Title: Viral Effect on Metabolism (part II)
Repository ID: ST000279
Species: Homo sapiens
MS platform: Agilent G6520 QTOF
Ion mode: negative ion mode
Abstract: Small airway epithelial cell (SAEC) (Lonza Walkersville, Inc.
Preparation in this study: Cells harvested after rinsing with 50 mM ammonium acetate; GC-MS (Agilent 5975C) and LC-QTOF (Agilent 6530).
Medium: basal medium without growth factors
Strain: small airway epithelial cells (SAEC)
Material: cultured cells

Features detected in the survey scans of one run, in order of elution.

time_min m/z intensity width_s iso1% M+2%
33.30 217.004 7.6e2 35 - -
33.31 327.011 1.1e3 11 - -
33.31 310.900 8.5e2 38 - -
33.31 630.960 7.6e2 70 - -
33.33 255.026 1.6e3 91 - -
33.33 327.015 1.5e3 104 - -
33.33 307.013 1.2e3 21 - -
33.33 366.059 8.2e2 12 - -
33.35 210.929 1.5e3 8 - -
33.35 318.147 1.1e3 22 - -
33.35 116.998 9.1e2 20 - -
33.35 419.243 8.5e2 15 - -
33.36 194.938 1.5e3 11 - -
33.36 352.037 9.0e2 45 - -
33.38 248.050 1.5e3 18 - -
33.40 211.066 1.1e3 7 - -
33.40 334.137 9.3e2 7 - -
33.40 339.199 7.6e2 10 - -
33.41 480.969 1.1e3 76 - -
33.43 344.991 9.1e2 10 - -
33.43 138.020 7.9e2 20 - -
33.43 461.294 7.7e2 6 - -
33.43 459.305 7.6e2 27 - -
33.45 291.101 1.1e3 23 - -
33.45 268.150 7.5e2 11 - -
33.46 156.950 9.3e2 14 - -
33.46 944.935 8.6e2 23 - -
33.46 234.924 7.8e2 20 - -
33.48 344.985 1.2e3 8 - -
33.48 183.007 1.1e3 52 - -
33.48 365.266 1.0e3 10 - -
33.51 185.153 8.4e2 15 - -
33.53 276.048 7.9e2 35 - -
33.56 138.019 7.5e2 7 - -
33.60 345.088 9.7e2 66 - -
33.60 194.905 9.1e2 4 - -
33.60 183.004 8.4e2 7 - -
33.60 134.974 8.0e2 46 - -
33.65 312.990 9.5e2 6 - -
33.65 257.238 9.0e2 38 - -
33.65 447.267 8.7e2 10 - -
33.68 165.024 1.1e3 9 - -
33.68 234.048 1.1e3 85 - -
33.68 347.011 9.5e2 49 - -
33.71 119.976 8.1e2 18 - -
33.73 210.928 1.5e3 61 - -
33.75 215.036 1.6e3 91 - -
33.75 220.065 1.2e3 18 - -
33.75 291.104 1.0e3 14 - -
33.75 116.999 9.9e2 49 - -
33.76 318.151 1.1e3 12 - -
33.76 291.097 9.1e2 15 - -
33.76 233.925 8.8e2 33 - -
33.78 307.015 1.1e3 9 - -
33.80 234.925 9.2e2 10 - -
33.81 244.983 7.6e2 9 - -
33.83 186.973 7.5e2 18 - -
33.88 269.044 8.7e2 31 - -
33.90 365.108 1.1e3 15 - -
33.90 354.853 7.9e2 41 - -
33.90 287.102 7.6e2 25 - -
33.91 365.262 1.6e3 76 - -
33.91 1148.203 1.5e3 8 - -
33.91 339.199 1.5e3 15 - -
33.91 279.232 1.5e3 6 - -
33.91 297.157 1.3e3 7 - -
33.91 336.328 1.3e3 7 - -
33.91 1031.979 1.3e3 5 - -
33.91 255.376 1.3e3 6 - -
33.91 367.358 1.2e3 5 - -
33.91 267.232 9.8e2 11 - -
33.91 282.251 9.4e2 12 - -
33.91 727.998 9.2e2 4 - -
33.91 285.266 8.6e2 29 - -
33.91 807.990 8.2e2 57 - -
33.91 715.971 7.8e2 7 - -
33.91 827.989 7.7e2 10 - -
33.93 263.039 1.7e3 12 - -
33.93 307.011 1.3e3 18 - -
33.93 119.136 1.2e3 92 - -
33.93 194.056 9.4e2 35 - -
33.93 347.010 8.8e2 64 - -
33.95 248.053 1.4e3 32 - -
33.95 210.925 1.3e3 13 - -
33.95 432.260 8.1e2 16 - -
33.96 117.002 7.6e2 11 - -
33.98 461.289 7.5e2 8 - -
34.03 344.992 9.6e2 15 - -
34.05 212.075 8.9e2 40 - -
34.06 194.905 1.0e3 41 - -
34.08 192.070 1.1e3 46 - -
34.08 388.814 7.9e2 32 - -
34.08 356.995 7.7e2 25 - -
34.10 248.054 1.0e3 10 - -
34.11 132.994 9.2e2 10 - -
34.13 188.940 8.5e2 40 - -
34.15 263.100 9.3e2 20 - -
34.15 195.037 8.5e2 20 - -
34.16 341.028 1.3e3 72 - -
34.16 288.909 1.0e3 28 - -
34.16 205.159 7.6e2 53 - -
34.18 204.911 8.7e2 8 - -
34.20 262.075 1.5e3 45 - -
34.20 391.085 7.6e2 11 - -
34.21 312.986 8.3e2 12 - -
34.21 352.859 7.8e2 13 - -
34.21 261.124 7.7e2 32 - -
34.25 339.201 8.7e2 14 - -
34.26 448.263 8.7e2 16 - -
34.26 297.029 7.6e2 33 - -
34.26 419.235 7.6e2 14 - -
34.30 192.068 8.5e2 17 - -
34.33 210.930 1.1e3 12 - -
34.35 307.014 1.4e3 38 - -
34.35 271.012 1.0e3 18 - -
34.36 312.984 8.7e2 5 - -
34.36 461.286 8.6e2 10 - -
34.36 297.151 7.8e2 34 - -
34.38 291.099 1.1e3 33 - -
34.38 156.949 8.5e2 15 - -
34.38 326.021 8.4e2 16 - -
34.40 269.249 8.5e2 16 - -
34.41 234.924 7.7e2 12 - -
34.43 248.050 1.3e3 34 - -
34.45 204.914 1.0e3 27 - -
34.46 176.982 8.9e2 21 - -
34.46 366.055 8.3e2 7 - -
34.51 145.031 9.3e2 25 - -
34.53 134.973 1.0e3 42 - -
34.53 386.819 8.5e2 16 - -
34.56 344.982 1.2e3 9 - -
34.56 291.102 1.1e3 10 - -
34.56 286.045 7.9e2 12 - -
34.56 288.907 7.7e2 6 - -
34.58 327.013 1.3e3 16 21 -
34.58 339.198 8.6e2 18 - -
34.58 304.171 7.8e2 11 - -
34.60 311.166 1.0e3 11 - -
34.60 116.071 8.1e2 21 - -
34.60 315.254 7.9e2 17 - -
34.65 318.146 7.7e2 10 - -
34.68 316.063 8.6e2 27 - -
34.68 234.924 7.9e2 7 - -
34.71 307.016 1.2e3 8 - -
34.71 194.058 9.5e2 21 - -
34.75 334.147 7.6e2 6 - -
34.78 225.080 1.7e3 139 - -
34.78 288.909 9.8e2 16 - -
34.78 291.105 9.3e2 10 - -
34.78 312.986 8.1e2 25 - -
34.81 311.166 1.4e3 7 - -
34.86 339.198 8.2e2 9 - -
34.90 269.247 9.6e2 13 - -
34.91 185.154 8.2e2 47 - -
34.95 119.976 8.8e2 32 - -
